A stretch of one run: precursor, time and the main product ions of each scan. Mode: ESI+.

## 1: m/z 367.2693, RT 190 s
365.284(4)
365.246(8)
365.192(72)
365.135(100)
349.202(5)
345.111(4)
332.248(5)
305.135(5)
293.117(4)
288.203(4)
279.161(6)
251.166(6)
250.159(5)
249.147(7)
225.111(4)
212.144(5)
165.085(5)
153.087(7)
144.035(5)
117.087(5)
113.062(4)
99.039(8)

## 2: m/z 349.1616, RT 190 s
349.161(100)
347.222(2)
347.175(3)
334.251(1)
333.201(1)
332.108(1)
331.192(1)
330.213(1)
330.171(1)
305.175(1)
295.160(3)
235.089(1)
228.075(1)
219.107(1)
197.007(1)
188.086(1)
171.093(2)
159.036(1)
149.064(2)
124.081(1)
105.029(1)
89.049(1)

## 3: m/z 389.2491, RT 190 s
389.250(100)
387.276(3)
387.217(7)
387.164(5)
305.099(3)
305.077(3)
293.170(3)
289.134(4)
264.125(3)
263.137(3)
203.062(4)
200.071(3)
194.132(4)
189.086(3)
167.033(3)
152.073(3)
146.058(3)
135.039(3)
131.083(4)
125.089(5)
97.060(3)
89.055(3)

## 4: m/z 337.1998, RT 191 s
337.199(100)
335.182(18)
331.150(3)
324.669(3)
321.210(3)
320.234(3)
319.188(5)
319.104(3)
313.060(3)
283.123(3)
280.107(3)
233.106(6)
230.117(3)
221.116(3)
207.100(3)
201.128(3)
186.158(3)
183.103(3)
171.105(3)
159.101(4)
133.062(3)
85.021(3)

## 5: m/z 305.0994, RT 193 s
305.096(100)
303.158(19)
303.115(14)
287.140(8)
267.210(9)
267.047(9)
265.142(8)
247.083(8)
239.108(8)
227.094(8)
226.146(9)
225.149(9)
219.138(8)
217.948(7)
213.987(7)
213.082(11)
208.098(7)
194.978(8)
185.004(7)
168.087(9)
141.089(9)
113.056(8)

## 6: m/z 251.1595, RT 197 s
251.159(100)
248.094(6)
233.136(9)
232.070(5)
223.062(5)
218.059(15)
215.081(6)
209.157(4)
206.152(6)
189.161(6)
173.121(8)
159.076(5)
151.106(5)
98.971(6)
82.057(5)

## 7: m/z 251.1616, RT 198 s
251.160(100)
240.096(4)
233.138(3)
229.071(3)
211.128(2)
201.041(3)
198.104(4)
189.038(2)
187.106(3)
162.031(5)
156.029(5)
109.019(4)
105.031(6)
99.036(3)
81.064(4)

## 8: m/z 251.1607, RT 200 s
251.162(100)
242.107(5)
241.092(5)
232.087(7)
229.097(7)
223.061(5)
222.076(7)
221.106(5)
218.108(5)
218.087(7)
217.125(6)
214.104(5)
209.106(8)
201.092(5)
191.099(12)
161.061(5)
151.070(8)
148.115(6)
141.088(8)
125.092(5)
121.105(5)
99.039(6)

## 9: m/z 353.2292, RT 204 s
353.229(100)
351.209(17)
334.203(2)
332.077(1)
315.196(1)
303.127(1)
297.173(1)
295.091(1)
289.167(1)
258.099(1)
247.163(1)
221.100(1)
210.087(1)
209.118(1)
202.100(1)
195.110(1)
191.104(1)
167.101(1)
155.071(1)
139.074(1)
133.096(1)
93.073(1)

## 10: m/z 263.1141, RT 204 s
263.113(27)
261.109(100)

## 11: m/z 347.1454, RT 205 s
347.146(100)
327.219(7)
295.225(6)
294.210(5)
293.209(6)
291.199(6)
285.166(6)
277.222(9)
259.147(6)
258.104(16)
251.131(5)
249.183(6)
239.075(6)
237.113(6)
233.078(10)
211.127(5)
197.118(6)
180.082(5)
178.120(5)
173.112(8)
155.101(13)
83.044(6)

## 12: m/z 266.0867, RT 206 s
254.016(18)
253.015(100)
241.011(12)
235.009(25)
223.059(14)
221.006(11)
212.981(30)
207.040(13)
205.038(10)
200.979(21)
197.953(11)
195.064(11)
194.971(23)
193.943(10)
182.968(17)
163.073(47)
146.969(14)
117.085(19)
106.037(13)
105.063(13)
105.028(55)
95.079(11)

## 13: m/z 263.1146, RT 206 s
263.113(27)
261.109(100)

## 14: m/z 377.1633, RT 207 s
375.209(3)
375.178(4)
361.238(3)
295.082(5)
279.024(2)
277.075(5)
259.102(8)
258.100(100)
247.129(3)
209.062(2)
202.101(4)
197.082(4)
197.014(4)
150.062(3)
149.052(6)
143.090(2)
99.113(2)
95.041(2)

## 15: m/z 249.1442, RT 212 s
249.142(100)
244.967(6)
239.080(9)
237.065(6)
232.072(6)
231.100(5)
219.063(9)
215.025(10)
204.136(8)
194.012(18)
188.999(7)
163.069(7)
161.092(6)
159.115(10)
123.077(10)
109.101(7)

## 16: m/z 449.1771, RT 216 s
449.178(100)
447.263(5)
447.226(5)
429.244(6)
429.202(2)
411.231(1)
389.195(2)
352.184(2)
351.218(2)
351.184(2)
333.096(3)
297.130(3)
279.122(2)
276.197(2)
274.104(1)
265.152(2)
259.151(2)
245.140(3)
242.131(3)
241.142(2)
221.160(2)
133.061(4)

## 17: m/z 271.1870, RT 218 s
271.186(100)
258.133(5)
255.158(8)
253.170(3)
249.136(11)
240.131(3)
233.086(2)
231.119(3)
226.121(5)
212.092(3)
195.130(5)
194.148(2)
185.151(3)
181.118(3)
166.103(3)
164.052(3)
149.053(2)
133.100(2)
131.083(2)
125.093(3)
121.097(2)
95.072(4)

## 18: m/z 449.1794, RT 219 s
449.178(100)
447.248(6)
430.253(2)
429.250(3)
393.092(3)
373.238(2)
333.096(5)
295.091(2)
281.101(2)
237.075(10)
235.084(2)
229.067(6)
194.087(5)
193.082(16)
150.060(4)
150.023(3)
149.056(67)
149.020(30)
106.040(2)
105.029(3)
90.059(4)
89.054(10)

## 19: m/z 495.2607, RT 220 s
493.304(27)
493.240(91)
492.339(10)
492.289(14)
443.311(10)
349.163(11)
324.150(10)
323.151(100)
306.141(10)
305.140(44)
291.126(16)
287.130(11)
282.151(11)
261.110(21)
246.135(9)
223.134(10)
163.074(11)
155.102(11)
154.124(10)
133.107(11)
121.060(11)
115.070(9)

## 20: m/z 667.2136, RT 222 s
665.423(19)
665.348(9)
665.319(9)
665.274(7)
664.378(5)
664.323(5)
610.252(8)
609.258(31)
549.225(5)
489.213(6)
369.165(6)
355.238(6)
354.102(28)
353.099(100)
352.180(5)
351.215(5)
338.236(5)
338.106(9)
337.108(63)
335.217(5)
228.145(6)
199.075(5)

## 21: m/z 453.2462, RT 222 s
453.243(100)
451.265(63)
451.169(12)
435.303(13)
434.312(10)
427.209(8)
375.162(8)
351.218(9)
335.122(9)
318.946(8)
291.146(10)
289.063(9)
281.134(9)
267.131(8)
249.146(11)
243.131(17)
231.134(11)
199.073(10)
190.151(9)
183.083(8)
149.095(8)
149.056(8)

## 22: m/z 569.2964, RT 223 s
569.294(100)
567.357(6)
567.315(12)
567.264(7)
567.168(7)
566.378(20)
566.333(13)
553.350(8)
548.230(6)
437.076(5)
415.234(6)
409.221(6)
409.187(5)
381.189(8)
365.186(6)
353.098(12)
315.160(6)
291.198(6)
215.126(8)
143.101(7)
137.091(9)
130.011(6)

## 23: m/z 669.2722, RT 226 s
669.274(100)
667.406(2)
667.321(2)
666.445(3)
610.257(7)
609.250(19)
550.229(2)
549.230(8)
489.212(6)
429.183(2)
369.168(1)
353.098(6)
338.103(3)
337.104(8)
309.175(1)
288.160(1)
265.139(1)
228.148(1)
227.140(7)
219.140(1)
169.098(1)
149.053(1)

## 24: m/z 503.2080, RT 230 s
503.209(100)
501.346(23)
501.321(19)
501.270(22)
501.204(11)
500.273(10)
486.213(8)
473.191(9)
441.190(11)
434.162(9)
428.782(9)
413.157(9)
368.090(8)
331.071(9)
293.116(18)
267.137(10)
265.121(17)
261.108(9)
225.083(8)
195.063(12)
167.073(12)
83.034(9)

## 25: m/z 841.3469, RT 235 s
841.347(100)
839.410(1)
837.527(1)
783.340(1)
782.333(6)
781.326(16)
723.320(1)
722.289(1)
721.306(4)
661.291(2)
625.602(1)
601.263(2)
541.241(2)
481.215(1)
400.221(1)
399.218(1)
377.236(1)
339.191(2)
279.172(2)
221.129(1)
204.087(1)
167.083(1)

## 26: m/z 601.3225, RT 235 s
599.443(10)
599.328(35)
599.272(8)
598.328(100)
597.316(8)
584.313(10)
583.315(12)
438.216(8)
413.214(16)
410.214(8)
395.196(7)
365.135(15)
261.113(8)
245.131(9)
231.097(6)
228.132(6)
227.127(16)
189.127(7)
175.132(12)
153.084(6)
123.077(8)
117.085(14)

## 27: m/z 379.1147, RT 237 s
379.116(100)
377.230(10)
377.181(3)
349.187(4)
348.275(3)
319.235(3)
312.045(4)
307.210(3)
306.678(3)
282.109(5)
279.121(4)
278.143(3)
266.148(4)
261.168(3)
229.076(3)
212.178(4)
193.092(3)
192.141(4)
164.109(4)
153.050(4)
143.081(3)
140.081(4)

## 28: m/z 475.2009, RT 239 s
475.207(100)
473.308(39)
473.258(15)
431.266(8)
418.280(7)
415.184(15)
410.355(7)
355.160(11)
335.301(8)
321.173(8)
268.260(24)
257.096(13)
206.044(14)
193.084(25)
173.132(11)
163.073(47)
161.032(10)
150.058(9)
149.055(33)
149.020(21)
117.082(10)
103.067(8)

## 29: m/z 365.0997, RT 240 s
365.100(100)
363.210(6)
347.264(2)
321.863(2)
321.143(2)
311.127(3)
303.115(1)
299.233(1)
283.043(1)
265.196(2)
243.098(3)
241.145(5)
237.051(7)
228.075(2)
197.119(1)
189.040(3)
180.984(7)
171.006(2)
163.111(3)
155.125(2)
149.057(4)
99.038(2)

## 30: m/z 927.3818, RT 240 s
927.382(100)
925.357(2)
923.583(1)
869.362(2)
868.361(5)
867.360(16)
832.824(1)
808.365(1)
807.355(3)
749.321(1)
747.325(3)
687.294(3)
627.267(1)
609.290(1)
567.260(3)
509.290(1)
485.251(1)
366.218(1)
365.219(1)
305.195(1)
255.166(1)
115.051(2)

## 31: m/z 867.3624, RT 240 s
867.368(100)
865.533(3)
865.041(2)
809.342(2)
808.338(11)
807.343(14)
748.328(2)
747.318(11)
701.197(2)
567.256(2)
511.217(2)
507.233(2)
483.126(2)
453.152(2)
447.240(2)
437.201(3)
387.241(2)
367.254(2)
365.208(7)
263.135(2)
178.076(2)
133.063(2)

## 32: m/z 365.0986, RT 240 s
365.100(100)
363.248(5)
363.207(9)
354.207(4)
269.192(3)
267.055(4)
266.180(5)
247.161(4)
247.084(4)
241.141(5)
237.052(10)
203.139(4)
198.995(6)
180.986(53)
176.146(3)
175.109(4)
162.978(5)
149.138(3)
141.104(4)
136.069(4)
134.974(3)
89.054(4)

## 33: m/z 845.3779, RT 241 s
843.435(3)
843.354(21)
842.349(69)
841.552(3)
841.346(100)
785.356(5)
782.326(16)
781.326(18)
723.310(3)
722.303(3)
721.304(6)
661.276(3)
545.269(4)
541.248(3)
503.265(3)
437.193(7)
426.236(4)
425.234(5)
366.219(5)
365.211(6)
305.190(3)
129.052(3)

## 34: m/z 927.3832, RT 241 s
927.383(100)
925.372(1)
871.379(1)
870.358(1)
869.365(2)
868.366(7)
867.363(13)
809.338(1)
808.343(1)
807.340(4)
747.325(2)
687.293(1)
628.279(1)
627.279(1)
567.252(1)
509.214(1)
426.235(1)
425.234(1)
365.213(1)
305.192(1)
247.147(1)
181.097(1)

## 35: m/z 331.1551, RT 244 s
331.154(31)
311.209(10)
295.224(31)
293.204(13)
287.192(9)
287.104(10)
277.218(23)
249.193(12)
205.196(9)
190.094(9)
188.078(12)
184.107(9)
166.997(17)
166.094(11)
155.105(8)
151.106(8)
149.054(39)
148.984(100)
148.066(10)
141.120(9)
135.113(11)
121.036(9)

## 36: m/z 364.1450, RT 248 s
362.228(39)
342.657(49)
342.135(80)
341.134(100)
318.236(36)
306.195(30)
304.214(35)
271.136(42)
251.134(35)
241.127(40)
238.223(25)
229.162(42)
227.140(30)
215.144(35)
202.151(33)
201.043(30)
167.065(26)
165.086(31)
163.066(35)
127.109(35)
113.959(36)
108.036(27)

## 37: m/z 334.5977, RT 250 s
285.064(7)
273.072(3)
268.057(2)
267.051(7)
215.022(6)
197.010(5)
178.998(6)
160.987(5)
151.059(3)
150.059(35)
149.057(100)
106.031(2)
105.029(25)

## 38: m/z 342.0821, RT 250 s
342.083(24)
340.117(4)
325.252(2)
285.025(6)
284.027(7)
283.024(81)
282.033(2)
281.030(9)
267.010(4)
266.018(3)
265.017(15)
238.999(18)
220.990(3)
212.981(7)
200.980(4)
194.972(5)
182.972(7)
163.073(16)
150.059(15)
149.057(100)
106.030(7)
105.029(87)

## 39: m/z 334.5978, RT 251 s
285.064(5)
273.077(2)
267.054(6)
249.042(3)
215.023(5)
197.013(6)
178.998(5)
160.988(3)
151.061(5)
150.059(33)
149.056(100)
105.029(22)

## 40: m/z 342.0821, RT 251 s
342.082(22)
340.116(10)
299.001(3)
285.026(4)
284.028(8)
283.025(100)
281.027(8)
267.015(6)
265.016(22)
257.013(3)
238.999(19)
220.987(5)
212.983(10)
200.980(3)
196.948(4)
194.973(3)
182.972(3)
163.072(15)
150.060(8)
149.056(88)
106.033(6)
105.029(95)

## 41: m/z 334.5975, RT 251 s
285.065(5)
273.076(4)
267.055(5)
249.042(2)
215.021(6)
197.009(8)
179.000(7)
160.987(4)
151.060(4)
150.060(29)
149.057(100)
105.029(31)

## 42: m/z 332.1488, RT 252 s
197.008(2)
150.060(12)
149.057(100)
105.028(6)

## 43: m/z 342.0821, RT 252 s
342.080(18)
340.112(14)
285.026(9)
284.026(6)
283.025(76)
281.029(7)
267.019(4)
265.015(12)
239.000(19)
220.989(5)
212.980(3)
200.980(5)
195.022(2)
192.972(2)
182.974(4)
163.073(14)
150.061(8)
149.056(100)
106.031(5)
105.028(83)
77.027(2)

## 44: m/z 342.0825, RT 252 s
342.078(15)
340.360(9)
340.252(5)
340.115(24)
323.253(6)
285.025(10)
284.025(13)
283.027(100)
281.028(8)
279.230(6)
267.012(6)
265.014(15)
238.999(14)
220.988(5)
164.073(13)
163.143(6)
163.072(71)
151.105(4)
150.060(13)
149.055(74)
121.101(4)
105.029(94)

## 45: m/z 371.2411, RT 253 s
371.241(100)
369.390(11)
369.319(16)
369.270(23)
369.179(11)
325.089(8)
324.328(11)
290.108(14)
286.090(15)
277.169(10)
258.093(10)
190.168(8)
189.112(19)
171.100(29)
163.074(10)
149.056(44)
132.095(8)
127.110(21)
125.095(9)
123.064(10)
111.111(15)
97.094(15)

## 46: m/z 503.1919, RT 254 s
501.334(5)
337.129(12)
320.295(7)
293.102(10)
193.084(19)
150.059(10)
149.057(100)
105.028(4)

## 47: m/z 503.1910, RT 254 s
501.338(2)
501.306(3)
337.128(13)
320.292(3)
293.100(7)
193.084(17)
150.058(12)
149.057(100)
105.029(7)

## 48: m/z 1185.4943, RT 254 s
1185.491(100)
1183.485(1)
1181.529(1)
1127.466(2)
1126.476(4)
1125.473(4)
1067.469(1)
1066.463(2)
1065.525(1)
1065.444(2)
1006.441(1)
1005.441(1)
945.403(1)
886.430(1)
885.426(1)
825.385(1)
705.333(1)
563.309(1)
443.261(1)
383.230(1)

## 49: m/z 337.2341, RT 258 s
337.233(100)
335.216(25)

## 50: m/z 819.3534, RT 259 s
819.357(100)
817.532(5)
817.489(5)
817.438(3)
815.497(5)
815.439(5)
760.374(4)
760.331(7)
759.329(17)
699.310(7)
639.310(4)
587.379(3)
519.247(6)
506.313(5)
505.328(4)
502.329(5)
501.337(4)
479.220(4)
337.241(4)
286.130(3)
245.135(5)
206.044(4)

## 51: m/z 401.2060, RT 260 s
401.206(100)
399.302(2)
399.193(1)
390.184(2)
386.229(2)
379.181(1)
377.187(1)
365.308(2)
345.181(1)
345.143(7)
335.988(1)
333.198(2)
316.981(2)
309.185(1)
289.071(3)
195.092(1)
195.066(1)
187.054(1)
163.070(2)
151.036(2)
131.094(2)
127.071(2)

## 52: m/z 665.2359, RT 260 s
663.423(3)
353.129(2)
352.123(19)
351.121(100)
339.112(2)
338.108(11)
337.102(40)

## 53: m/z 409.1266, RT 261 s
409.124(100)
407.145(11)
405.167(4)
389.231(4)
387.180(5)
381.353(3)
359.244(3)
351.131(4)
323.060(3)
299.253(3)
296.095(3)
275.032(3)
264.148(3)
251.122(3)
231.062(3)
224.133(3)
211.148(4)
173.087(3)
163.072(5)
149.095(3)
143.029(4)
111.076(3)

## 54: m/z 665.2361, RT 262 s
663.429(7)
663.312(4)
352.125(31)
351.120(100)
339.110(3)
338.107(16)
337.104(78)
335.124(3)
177.113(3)

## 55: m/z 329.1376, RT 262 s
313.181(2)
312.065(3)
293.253(2)
293.208(3)
289.152(5)
279.082(3)
269.243(3)
261.124(4)
253.126(2)
251.159(3)
220.183(3)
203.078(3)
164.077(7)
163.073(100)
158.971(2)
149.057(84)
127.066(3)
120.051(2)
119.045(25)
97.090(2)
91.051(2)
77.007(2)

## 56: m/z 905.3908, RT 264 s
905.392(100)
901.523(5)
859.487(5)
846.372(8)
845.372(19)
785.350(11)
731.285(4)
665.315(6)
640.756(5)
633.253(4)
597.352(5)
595.335(4)
586.351(4)
545.276(4)
483.278(4)
465.192(4)
463.277(4)
437.220(4)
337.102(4)
323.097(4)
282.182(5)
157.086(4)

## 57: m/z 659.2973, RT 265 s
657.471(3)
657.435(3)
657.401(2)
657.352(4)
643.451(3)
616.350(2)
542.686(2)
484.305(2)
470.328(2)
367.293(2)
357.288(2)
347.186(4)
346.183(24)
345.180(100)
338.104(4)
337.107(26)
333.202(3)
329.906(3)
295.230(3)
289.154(2)
177.114(2)
121.064(3)

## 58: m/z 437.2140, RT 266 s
437.213(100)
435.310(18)
435.265(23)
434.258(12)
409.150(7)
393.284(7)
367.189(8)
337.199(8)
325.169(7)
303.190(9)
297.215(8)
280.242(8)
249.187(8)
249.147(10)
247.151(9)
212.083(10)
185.090(8)
163.074(7)
161.094(7)
135.108(8)
121.059(9)
110.061(7)

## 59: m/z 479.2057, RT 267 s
479.206(100)
477.319(6)
477.274(5)
477.222(4)
477.022(2)
476.315(2)
445.313(2)
437.156(2)
400.339(1)
382.274(2)
366.772(1)
345.202(2)
331.152(1)
323.142(2)
293.217(1)
277.161(2)
246.126(2)
217.998(1)
207.106(2)
191.135(1)
147.101(2)
96.087(1)

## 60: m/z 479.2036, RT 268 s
479.205(100)
477.322(4)
477.259(4)
477.214(2)
476.920(3)
461.297(3)
458.335(3)
435.159(2)
421.228(2)
409.332(2)
393.241(2)
380.129(2)
373.276(2)
315.180(2)
305.156(2)
301.149(2)
260.048(2)
249.138(3)
239.956(2)
219.012(2)
135.114(2)
117.079(2)

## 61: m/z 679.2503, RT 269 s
677.404(3)
676.900(5)
676.404(5)
367.143(3)
366.138(15)
365.135(61)
338.108(24)
337.104(100)
335.219(5)

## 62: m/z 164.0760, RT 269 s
164.076(25)
106.030(8)
105.028(100)

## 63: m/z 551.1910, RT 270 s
549.346(2)
385.127(2)
341.103(7)
193.084(32)
150.059(9)
149.057(100)
105.029(5)

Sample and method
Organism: Homo sapiens
MS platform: maXis
Study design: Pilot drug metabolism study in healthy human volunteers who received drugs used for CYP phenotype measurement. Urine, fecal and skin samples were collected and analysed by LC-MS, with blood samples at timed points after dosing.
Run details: clinical group: healthy; material: skin
Study: DrugMetabolism
Keywords: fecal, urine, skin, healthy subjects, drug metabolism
